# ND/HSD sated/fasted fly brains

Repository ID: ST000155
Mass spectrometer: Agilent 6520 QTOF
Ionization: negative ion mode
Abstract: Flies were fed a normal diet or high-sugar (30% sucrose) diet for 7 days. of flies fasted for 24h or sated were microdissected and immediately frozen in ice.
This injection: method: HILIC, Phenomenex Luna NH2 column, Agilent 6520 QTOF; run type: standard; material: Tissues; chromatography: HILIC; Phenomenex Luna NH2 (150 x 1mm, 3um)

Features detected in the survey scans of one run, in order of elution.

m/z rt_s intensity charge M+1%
698.751 1474 5.3e2 - -
317.891 1476 5.9e2 - -
761.759 1476 5.2e2 - -
374.851 1477 1.1e3 - -
630.789 1477 7.3e2 - -
581.819 1477 6.8e2 - -
561.801 1477 5.3e2 - -
94.981 1479 6.2e2 - -
494.937 1479 5.2e2 - -
276.879 1480 8.9e2 - -
176.977 1480 7.4e2 - -
595.793 1481 1.2e3 - -
681.795 1481 9.2e2 - -
255.235 1481 8.7e2 - -
432.835 1481 8.3e2 - -
683.795 1481 5.6e2 - -
271.877 1481 5.6e2 - -
319.884 1481 5.5e2 - -
648.809 1481 5.2e2 - -
330.905 1482 1.0e3 - -
431.834 1482 7.0e2 - -
400.860 1482 6.7e2 - -
357.883 1482 6.2e2 - -
554.815 1483 1.2e3 - -
364.890 1483 1.1e3 - -
614.778 1483 7.1e2 - -
291.083 1483 5.3e2 - -
593.778 1484 6.2e2 - -
366.891 1484 5.5e2 - -
492.805 1485 8.0e2 - -
313.903 1485 8.0e2 - -
254.955 1485 7.9e2 - -
287.914 1485 7.5e2 - -
168.965 1485 6.3e2 - -
544.848 1485 6.1e2 - -
211.917 1486 7.6e2 - -
942.707 1486 5.6e2 - -
314.897 1487 1.3e3 - -
613.785 1487 9.1e2 - -
252.923 1487 7.6e2 - -
253.023 1487 6.7e2 - -
698.765 1488 5.5e2 - -
612.781 1489 1.3e3 - -
622.823 1489 1.1e3 1 52
452.826 1489 8.6e2 - -
392.854 1489 5.8e2 - -
690.769 1489 5.3e2 - -
275.881 1490 8.7e2 - -
176.979 1490 8.6e2 - -
276.880 1490 7.2e2 - -
598.815 1490 5.1e2 - -
1000.931 1491 1.1e3 - -
59.015 1491 8.5e2 - -
252.920 1491 7.8e2 - -
253.018 1491 6.7e2 - -
699.785 1491 6.5e2 - -
459.829 1491 6.3e2 - -
373.862 1491 5.9e2 - -
235.919 1491 5.6e2 - -
984.001 1491 5.4e2 - -
314.892 1492 1.0e3 - -
134.972 1492 9.0e2 - -
400.865 1492 7.5e2 - -
168.962 1492 7.4e2 - -
690.763 1492 6.9e2 - -
177.042 1492 5.2e2 - -
399.863 1493 1.3e3 - -
593.783 1493 6.5e2 - -
330.907 1494 1.3e3 - -
379.908 1494 8.4e2 - -
317.889 1494 7.6e2 - -
551.812 1494 6.8e2 - -
581.810 1494 6.8e2 - -
1000.925 1496 1.1e3 - -
621.831 1496 5.7e2 - -
596.805 1497 1.2e3 - -
478.837 1497 8.3e2 - -
208.073 1497 6.4e2 - -
538.806 1497 5.4e2 - -
674.786 1497 5.2e2 - -
672.753 1498 9.2e2 - -
255.232 1498 9.1e2 - -
313.049 1498 5.2e2 - -
150.939 1499 8.4e2 - -
252.924 1499 6.8e2 - -
276.927 1500 7.4e2 - -
168.966 1500 7.1e2 - -
332.891 1500 6.2e2 - -
555.815 1500 5.4e2 - -
716.760 1501 9.9e2 1 50
330.848 1501 9.0e2 - -
276.932 1501 7.2e2 - -
295.888 1501 6.0e2 - -
762.763 1501 5.4e2 - -
287.911 1502 6.0e2 - -
942.725 1502 5.3e2 - -
478.842 1503 8.4e2 - -
521.842 1504 7.4e2 - -
233.045 1504 7.3e2 - -
337.062 1504 6.4e2 - -
699.796 1504 5.7e2 - -
272.940 1504 5.6e2 - -
459.834 1504 5.6e2 - -
208.069 1505 8.6e2 - -
864.736 1505 7.4e2 - -
593.779 1505 6.8e2 - -
175.956 1505 6.1e2 - -
459.825 1505 5.9e2 - -
248.972 1505 5.9e2 - -
374.853 1506 1.3e3 - -
544.844 1506 7.2e2 - -
538.808 1506 7.0e2 - -
343.998 1506 6.4e2 - -
287.915 1506 6.1e2 - -
329.028 1506 5.2e2 - -
516.801 1507 8.2e2 - -
595.802 1508 8.4e2 - -
621.823 1508 7.4e2 - -
168.961 1508 6.8e2 - -
735.768 1508 6.6e2 - -
211.917 1509 5.3e2 - -
143.108 1510 6.5e2 - -
373.858 1510 6.5e2 - -
339.896 1512 1.0e3 - -
492.802 1512 6.5e2 - -
562.833 1512 5.2e2 - -
1030.014 1513 9.5e2 - -
348.859 1513 5.9e2 - -
150.937 1514 1.0e3 - -
134.974 1514 7.4e2 - -
654.743 1514 5.8e2 - -
839.743 1514 5.4e2 - -
171.139 1514 5.2e2 - -
374.859 1515 1.1e3 - -
550.766 1515 8.3e2 - -
275.879 1515 7.7e2 - -
726.783 1515 7.7e2 - -
143.109 1515 5.9e2 - -
623.818 1515 5.5e2 - -
459.834 1515 5.2e2 - -
353.858 1516 1.1e3 - -
432.831 1516 9.4e2 - -
121.130 1516 6.0e2 - -
837.747 1516 5.4e2 - -
285.048 1517 9.3e2 - -
134.972 1517 8.5e2 - -
683.789 1517 7.9e2 - -
330.846 1518 9.0e2 - -
560.801 1518 8.7e2 - -
152.930 1518 6.3e2 - -
338.988 1518 5.2e2 - -
516.807 1519 8.4e2 - -
209.934 1519 6.3e2 - -
174.057 1519 6.2e2 - -
435.082 1519 5.5e2 - -
152.933 1519 5.2e2 - -
379.906 1520 1.0e3 - -
691.973 1520 8.2e2 - -
630.792 1520 7.9e2 - -
191.019 1520 6.6e2 - -
141.015 1520 6.3e2 - -
272.881 1521 1.1e3 - -
373.862 1521 6.0e2 - -
320.885 1521 5.1e2 - -
235.921 1522 5.9e2 - -
392.850 1522 5.7e2 - -
332.889 1523 6.9e2 - -
366.887 1524 6.6e2 - -
330.901 1525 9.6e2 - -
150.939 1525 9.2e2 - -
141.017 1525 9.2e2 - -
681.787 1525 8.4e2 - -
551.815 1525 8.2e2 - -
285.094 1525 5.8e2 - -
94.983 1525 5.7e2 - -
726.780 1526 7.1e2 - -
491.798 1527 7.6e2 - -
253.018 1527 7.5e2 - -
478.833 1527 7.3e2 - -
198.954 1528 8.8e2 - -
864.738 1528 6.7e2 - -
317.893 1528 5.4e2 - -
196.909 1529 1.2e3 - -
452.828 1529 7.3e2 - -
296.880 1529 5.7e2 - -
339.897 1530 1.0e3 - -
699.796 1530 7.0e2 - -
275.881 1531 9.1e2 - -
727.784 1531 5.4e2 - -
196.905 1532 1.3e3 - -
435.077 1532 5.2e2 - -
581.812 1533 6.0e2 - -
733.768 1533 5.9e2 - -
255.232 1534 9.1e2 - -
538.802 1534 6.1e2 - -
491.803 1535 6.6e2 - -
329.029 1535 6.1e2 - -
374.853 1536 1.2e3 - -
516.798 1536 7.7e2 - -
550.768 1537 9.4e2 - -
